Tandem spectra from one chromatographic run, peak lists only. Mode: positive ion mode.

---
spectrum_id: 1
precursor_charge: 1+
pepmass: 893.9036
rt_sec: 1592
ions:
  342.3665: 27
  343.3523: 4
  605.6474: 22
  606.8659: 100
  607.6689: 18

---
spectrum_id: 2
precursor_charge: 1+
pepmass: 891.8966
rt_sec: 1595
ions:
  268.3002: 6
  338.3059: 13
  341.3529: 100
  605.5987: 74
  891.8973: 5

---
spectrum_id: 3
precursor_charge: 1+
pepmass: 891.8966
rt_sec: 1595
ions:
  268.3136: 5
  605.6782: 100
  606.2899: 41

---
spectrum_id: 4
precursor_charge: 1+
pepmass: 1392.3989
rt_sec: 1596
ions:
  592.6710: 24
  1030.2021: 27
  1114.9667: 17
  1163.7015: 17
  1190.4452: 55
  1260.0753: 25
  1260.7013: 41
  1330.5717: 56
  1331.8032: 71
  1341.2662: 9
  1345.1094: 35
  1348.3940: 5
  1374.1913: 90
  1374.9591: 100
  1389.9567: 5

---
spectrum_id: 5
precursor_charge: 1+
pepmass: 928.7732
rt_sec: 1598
ions:
  504.3772: 5
  643.7021: 5
  645.6345: 2
  646.7183: 3
  664.5458: 7
  671.7145: 3
  672.6396: 6
  745.8869: 4
  796.8339: 2
  868.7565: 6
  869.8073: 2
  882.8642: 2
  910.6963: 54
  911.7877: 12
  928.7849: 100

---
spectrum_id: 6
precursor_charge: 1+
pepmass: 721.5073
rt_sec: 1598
ions:
  184.0938: 53
  320.2978: 13
  338.3826: 27
  356.3372: 13
  364.4323: 25
  437.2990: 18
  455.0217: 11
  496.5566: 12
  581.0388: 17
  623.5352: 12
  631.8208: 14
  633.0045: 13
  639.2983: 16
  661.6346: 45
  662.6829: 21
  663.5381: 48
  675.1133: 11
  684.7750: 13
  685.6957: 14
  686.7094: 11
  702.9911: 100
  703.7741: 69

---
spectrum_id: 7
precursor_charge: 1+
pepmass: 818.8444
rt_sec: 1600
ions:
  268.2963: 31
  551.6127: 100
  552.2392: 54
  605.6056: 14

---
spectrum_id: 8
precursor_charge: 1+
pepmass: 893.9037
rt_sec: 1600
ions:
  268.3002: 8
  269.3033: 6
  338.3057: 13
  339.3090: 12
  340.3123: 3
  341.3529: 100
  342.3561: 94
  343.3590: 24
  605.5984: 24
  606.6019: 79
  607.6050: 63
  893.9019: 8

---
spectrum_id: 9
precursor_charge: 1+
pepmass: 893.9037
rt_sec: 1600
ions:
  342.4149: 41
  343.3480: 4
  605.6639: 25
  606.8655: 100
  607.6583: 17

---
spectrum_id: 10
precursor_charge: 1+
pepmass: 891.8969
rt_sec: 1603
ions:
  268.3006: 6
  338.3064: 13
  341.3533: 100
  605.5995: 75
  891.8984: 5

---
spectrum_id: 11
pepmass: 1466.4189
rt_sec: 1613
ions:
  588.7212: 6
  589.7688: 13
  617.6726: 14
  849.6287: 15
  863.6681: 100
  864.7549: 10
  865.5056: 6
  873.7789: 11
  875.6852: 8
  877.5135: 48
  890.8895: 13
  1053.9482: 5
  1158.6801: 5
  1213.8795: 8
  1379.2635: 6
  1399.2161: 10
  1406.3243: 6
  1409.3785: 6
  1410.0548: 18
  1422.3153: 8
  1431.4862: 6
  1448.1947: 44

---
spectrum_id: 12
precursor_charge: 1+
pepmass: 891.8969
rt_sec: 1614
ions:
  268.3004: 6
  338.3062: 13
  341.3531: 100
  605.5991: 74
  891.8983: 5

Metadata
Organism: Homo sapiens
Mass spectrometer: LTQ Orbitrap Velos
Study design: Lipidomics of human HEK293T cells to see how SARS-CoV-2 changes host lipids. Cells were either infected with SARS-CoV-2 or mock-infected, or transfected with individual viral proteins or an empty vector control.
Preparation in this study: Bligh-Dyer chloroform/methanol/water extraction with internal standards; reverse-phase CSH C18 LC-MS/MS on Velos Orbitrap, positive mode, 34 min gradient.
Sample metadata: material: cells; strain: HEK293T; time: 48 h
Data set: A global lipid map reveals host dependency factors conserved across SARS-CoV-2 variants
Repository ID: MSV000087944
